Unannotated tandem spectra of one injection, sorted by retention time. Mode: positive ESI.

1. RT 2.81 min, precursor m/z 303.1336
strong (>30%): 195.0909
medium (5-30%): 196.0951 206.0834 207.0904 224.0925 225.0976 285.1214
weak (<5%): 195.0611 209.0943

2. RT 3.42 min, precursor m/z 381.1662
strong (>30%): 229.0979 245.0927 271.1073
medium (5-30%): 243.1123 257.0915 272.1102 281.0934 287.1022 299.1017 317.1138

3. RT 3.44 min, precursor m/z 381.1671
strong (>30%): 229.0975 245.0928 271.1071 272.1099 287.1022
medium (5-30%): 200.0718 246.0958 259.1063 281.0923 299.1028

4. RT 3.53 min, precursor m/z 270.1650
strong (>30%): 119.0487 147.0433 191.0693
medium (5-30%): 84.0816 91.0551 112.1127 148.0498 150.0682 155.1177 163.0743

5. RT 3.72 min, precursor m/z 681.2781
strong (>30%): 301.1183 319.1288
medium (5-30%): 140.0715 204.0649 259.1089 302.1244 313.1196 320.1317 337.1407 345.1451

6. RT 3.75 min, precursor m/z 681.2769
strong (>30%): 301.1179 319.1295
medium (5-30%): 140.0709 204.0647 259.1100 302.1204 313.1139 320.1314 337.1407 345.1403

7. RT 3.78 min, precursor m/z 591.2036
strong (>30%): 232.0722 287.0544 591.2031
medium (5-30%): 185.0391 201.0363 233.0759 255.0630 271.0602 288.0566 381.1203

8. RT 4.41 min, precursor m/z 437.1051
strong (>30%): 149.0187 149.1312 203.0505 435.2721 437.1068
medium (5-30%): 145.0276 369.1725 377.0879

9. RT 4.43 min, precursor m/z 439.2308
strong (>30%): 439.2311
medium (5-30%): 135.1182 203.0523 246.0524 437.1025
weak (<5%): 109.1020 437.2126

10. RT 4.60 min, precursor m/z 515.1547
strong (>30%): 269.0805 285.0761
medium (5-30%): 270.0844 286.0808 287.0542
weak (<5%): 287.0866 288.0595 513.2653

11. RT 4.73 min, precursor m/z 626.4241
strong (>30%): 623.0327 626.4234
medium (5-30%): 216.1348 227.1754 298.2107 513.3362 541.0079 608.4105 623.2560 624.0336

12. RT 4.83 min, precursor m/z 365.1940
strong (>30%): 365.1949
medium (5-30%): 181.0851
weak (<5%): 181.0466

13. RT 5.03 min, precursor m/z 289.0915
strong (>30%): 287.0536
medium (5-30%): 109.0278 121.0279 127.0369 147.0452 153.0194 176.1464
weak (<5%): 145.0625 231.0652 258.0511

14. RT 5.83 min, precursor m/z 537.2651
strong (>30%): 184.0725 518.3260
medium (5-30%): 104.1064 185.0760 279.0407 500.2430 519.3253
weak (<5%): 125.0002 481.0837 500.3166

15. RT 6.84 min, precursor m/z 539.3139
strong (>30%): 483.2485
medium (5-30%): 104.1071 146.9814 337.2751 484.2511 502.3284 537.3038
weak (<5%): 184.0732 337.2033 539.3144

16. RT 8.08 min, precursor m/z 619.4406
strong (>30%): 477.9882 540.0041 558.0168 619.4395
medium (5-30%): 393.9711 413.9776 415.9708 455.9875 475.9955 541.0103

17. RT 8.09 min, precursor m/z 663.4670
strong (>30%): 663.4666
medium (5-30%): 622.0341

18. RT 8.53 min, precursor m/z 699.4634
strong (>30%): 699.4644
weak (<5%): 184.0760

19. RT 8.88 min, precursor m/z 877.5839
strong (>30%): 877.5864
medium (5-30%): 184.0746 283.0209 599.5085
weak (<5%): 305.9778 309.2837 310.2808 576.5090 577.5139 600.5178

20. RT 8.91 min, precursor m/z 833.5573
strong (>30%): 833.5585
medium (5-30%): 184.0736 309.2822 573.4872 575.4962 780.5532
weak (<5%): 146.9794 574.4917 688.6259 721.4838

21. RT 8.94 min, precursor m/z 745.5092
strong (>30%): 184.0725 745.5065
medium (5-30%): 185.0768 603.5341
weak (<5%): 306.2821 307.2816 310.2814 604.5440

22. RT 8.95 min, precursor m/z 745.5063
strong (>30%): 184.0731 745.5086
medium (5-30%): 185.0761 603.5349
weak (<5%): 306.2788 604.5373

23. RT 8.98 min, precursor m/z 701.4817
strong (>30%): 701.4821
medium (5-30%): 184.0719
weak (<5%): 310.2849

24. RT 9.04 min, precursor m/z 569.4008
strong (>30%): 569.4012
weak (<5%): 282.2834

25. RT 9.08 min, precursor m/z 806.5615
strong (>30%): 184.0728
medium (5-30%): 146.9818 623.5004 747.4935 806.5677
weak (<5%): 185.0731 601.5212 624.5059 748.5001

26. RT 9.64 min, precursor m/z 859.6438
strong (>30%): 283.0183 859.6432
medium (5-30%): 184.0724 261.1464 575.5031 577.5159 579.4036 673.6110 804.5552 857.5138

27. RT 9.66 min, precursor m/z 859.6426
strong (>30%): 283.0174 859.6424
medium (5-30%): 184.0717 261.1469 575.5027 579.4017 599.5065 673.6093 804.5493 857.5163

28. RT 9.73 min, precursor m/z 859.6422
strong (>30%): 283.0187 859.6411
medium (5-30%): 184.0732 261.1458 284.0218 575.5015 576.5078 579.4024 857.5161
weak (<5%): 577.5172

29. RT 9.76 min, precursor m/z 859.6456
strong (>30%): 283.0187 859.6420
medium (5-30%): 184.0730 261.1465 284.0204 575.5059 576.5084 579.4015 857.5155
weak (<5%): 673.6123

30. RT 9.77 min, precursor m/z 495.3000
strong (>30%): 495.3002
medium (5-30%): 494.5659 495.5727
weak (<5%): 494.2750 494.4858

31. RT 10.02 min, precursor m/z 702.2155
strong (>30%): 223.0631 299.0614 355.0690 359.0313
medium (5-30%): 225.0470 285.0090 356.0713 357.0674 371.1033 429.0865

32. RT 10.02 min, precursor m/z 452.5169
strong (>30%): 452.5160
medium (5-30%): 187.0332 242.2849

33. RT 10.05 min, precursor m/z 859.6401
strong (>30%): 283.0187 859.6438
medium (5-30%): 184.0728 261.1449 575.5058 579.4035 601.5212 857.5167
weak (<5%): 284.0229 673.6094

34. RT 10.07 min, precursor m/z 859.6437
strong (>30%): 283.0188 859.6432
medium (5-30%): 184.0733 261.1455 284.0238 575.5027 576.5093 579.4052 601.5177 857.5175

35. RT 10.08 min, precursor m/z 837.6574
strong (>30%): 557.4206 575.5039 576.5064
medium (5-30%): 179.1418 184.0722 221.1536 558.4211 577.5141 599.5024 600.5082

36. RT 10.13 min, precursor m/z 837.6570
strong (>30%): 184.0734 557.4211 575.5035 576.5074
medium (5-30%): 179.1428 221.1534 558.4252 577.5144 599.5051 600.5052

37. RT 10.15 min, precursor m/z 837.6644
strong (>30%): 184.0732 557.4198 575.5031 576.5070
medium (5-30%): 221.1535 558.4227 577.5129 599.5043 600.5078 834.6277

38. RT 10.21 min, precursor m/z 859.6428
strong (>30%): 283.0193 859.6437
medium (5-30%): 184.0727 261.1449 575.5053 579.4026 601.5176 603.5369 857.5146
weak (<5%): 576.5050

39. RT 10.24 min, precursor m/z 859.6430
strong (>30%): 283.0191 859.6447
medium (5-30%): 184.0728 261.1462 575.5064 576.5082 579.4054 601.5195 602.5270 857.5193

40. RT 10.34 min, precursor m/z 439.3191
strong (>30%): 173.0207
medium (5-30%): 174.0235 191.0315 439.3172

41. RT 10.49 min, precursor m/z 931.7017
strong (>30%): 931.6993
medium (5-30%): 333.2068 843.6102 844.6105 913.6887 914.6901 928.7186 929.6813
weak (<5%): 603.5349 845.6201

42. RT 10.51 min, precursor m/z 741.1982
strong (>30%): 149.0450 167.0548 184.0732 225.0419 239.0963 299.0627 359.0271
medium (5-30%): 281.0503 301.0603 355.0720

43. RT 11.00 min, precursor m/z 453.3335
strong (>30%): 187.0357
medium (5-30%): 188.0377 453.3352

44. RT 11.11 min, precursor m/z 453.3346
strong (>30%): 187.0363
medium (5-30%): 453.3337

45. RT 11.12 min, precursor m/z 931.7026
strong (>30%): 913.6867 914.6915 931.7000
medium (5-30%): 577.5171 603.5338 613.4790 651.4565 761.5739 763.5861 929.6810

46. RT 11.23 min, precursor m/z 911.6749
strong (>30%): 911.6797
medium (5-30%): 315.1938 317.2093 599.5040 613.4867 633.4495 907.6985 908.6992 909.7130
weak (<5%): 634.4471

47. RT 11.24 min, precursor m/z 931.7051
strong (>30%): 913.6876 929.6837 931.7018
medium (5-30%): 333.2009 335.2200 764.5924 793.5958 845.6240 885.6674 914.6913

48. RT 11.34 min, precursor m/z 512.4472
strong (>30%): 512.4447
medium (5-30%): 246.1488 509.5827 510.5492
weak (<5%): 247.1549 282.2798

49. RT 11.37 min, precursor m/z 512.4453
strong (>30%): 512.4470
medium (5-30%): 246.1487
weak (<5%): 247.1566 509.2611 509.5853 510.5712

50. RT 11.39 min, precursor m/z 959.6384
strong (>30%): 959.6373
medium (5-30%): 475.2850 649.4141
weak (<5%): 157.1204 417.2419 533.3322 707.4529 881.5836 957.1770 957.6561

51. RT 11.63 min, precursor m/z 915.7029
strong (>30%): 915.7052
medium (5-30%): 319.2247 635.4669
weak (<5%): 320.2245 596.4705 597.4809 601.5262 637.4773 638.4728 913.7004

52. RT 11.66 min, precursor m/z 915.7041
strong (>30%): 915.7068
medium (5-30%): 637.4777
weak (<5%): 319.2264 597.4798 619.4662 635.4646 636.4658 638.4767 876.7182 913.6847

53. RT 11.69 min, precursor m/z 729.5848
strong (>30%): 333.2040 729.5774
medium (5-30%): 334.2050 685.4318 686.4429
weak (<5%): 727.5932

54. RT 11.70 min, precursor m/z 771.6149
strong (>30%): 771.6123
medium (5-30%): 184.0743 195.0995 489.3568 493.3950
weak (<5%): 515.3699 577.5248 599.4966 769.6234

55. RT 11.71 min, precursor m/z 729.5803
strong (>30%): 333.2033 685.4349 729.5818
medium (5-30%): 334.2077 686.4392 687.4445
weak (<5%): 247.1278 335.2177 727.4666 727.5671

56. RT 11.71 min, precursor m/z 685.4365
strong (>30%): 685.4363

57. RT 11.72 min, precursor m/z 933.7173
strong (>30%): 931.7025 933.7155
medium (5-30%): 333.1976 335.2210 651.4654 653.4750 930.6137 931.1108
weak (<5%): 654.4741 930.7568

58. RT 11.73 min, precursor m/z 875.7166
strong (>30%): 875.7169
medium (5-30%): 521.4380 595.4750 597.4896 598.4862 872.5707 873.0920 873.5687
weak (<5%): 261.2218 596.4789

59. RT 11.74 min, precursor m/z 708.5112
strong (>30%): 495.2647 551.3303 552.3309 607.3918 608.3935 663.4550 664.4586
medium (5-30%): 439.2068 496.2669 665.4609

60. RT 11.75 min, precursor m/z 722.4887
strong (>30%): 551.3283 607.3912 685.4365 686.4388
medium (5-30%): 495.2666 496.2714 552.3304 608.3947 663.4542 664.4568

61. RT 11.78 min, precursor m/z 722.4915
strong (>30%): 685.4355 686.4409
medium (5-30%): 495.2648 496.2709 551.3279 552.3318 607.3903 608.3920 663.4523 664.4569

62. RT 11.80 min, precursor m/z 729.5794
strong (>30%): 685.4357 686.4383 729.5769
medium (5-30%): 333.2041 687.4401
weak (<5%): 334.2044 727.4694

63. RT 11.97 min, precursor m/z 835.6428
strong (>30%): 835.6431
medium (5-30%): 261.1459 555.4024 579.4016
weak (<5%): 221.1521 262.1496 557.4198 559.4387 576.5022 601.5147

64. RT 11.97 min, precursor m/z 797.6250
strong (>30%): 797.6259
medium (5-30%): 195.0996 515.3711 795.6156
weak (<5%): 221.1133 493.3937 625.5071 625.5436 794.5176

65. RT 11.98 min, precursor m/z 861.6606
strong (>30%): 861.6601
medium (5-30%): 261.1453 579.4058 581.4138
weak (<5%): 262.1478 557.4207 580.4061 582.4181 601.5252 602.5221

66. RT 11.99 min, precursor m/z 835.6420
strong (>30%): 835.6435
medium (5-30%): 261.1456 555.4028 579.4045
weak (<5%): 221.1537 262.1487 557.4172 559.4357 580.3995 601.5191

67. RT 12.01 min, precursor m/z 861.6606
strong (>30%): 861.6595
medium (5-30%): 261.1452 579.4039 581.4173
weak (<5%): 262.1479 557.4142 559.4404 580.4045 582.4227 601.5144

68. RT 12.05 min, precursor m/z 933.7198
strong (>30%): 845.6263 846.6346 915.7049 931.6959 933.7150
medium (5-30%): 485.3590 764.5835 793.5964 847.6401 916.7103

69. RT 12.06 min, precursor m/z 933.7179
strong (>30%): 845.6301 846.6328 915.7057 916.7098 933.7158
medium (5-30%): 485.3615 653.4705 793.5986 847.6323 931.6930

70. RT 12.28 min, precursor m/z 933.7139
strong (>30%): 845.6277 846.6334 915.7056 933.7186
medium (5-30%): 335.2203 653.4769 680.5009 793.5940 847.6302 916.7070

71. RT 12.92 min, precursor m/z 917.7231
strong (>30%): 917.7195
medium (5-30%): 637.4780
weak (<5%): 319.2287 600.4996 638.4846 639.4872 878.7289 914.3014 915.7250

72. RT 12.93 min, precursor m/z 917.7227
strong (>30%): 917.7219
medium (5-30%): 319.2298 637.4792
weak (<5%): 599.4968 621.4816 638.4781 833.6207 915.7014

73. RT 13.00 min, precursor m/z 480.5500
strong (>30%): 480.5499

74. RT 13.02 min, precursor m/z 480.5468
strong (>30%): 480.5506
medium (5-30%): 228.2351 256.2618

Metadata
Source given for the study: food metagenome
Instrument: maXis
Run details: food description: mazuri elephant supplement 29; extract: ethanol; method: C18 RP-UHPLC, positive mode LC-MS/MS, Bruker maXis Impact; material: Grain_mixtures_zoo_foods_wheat_base
Project: GFOP - Food - Plate22 grain complex
Repository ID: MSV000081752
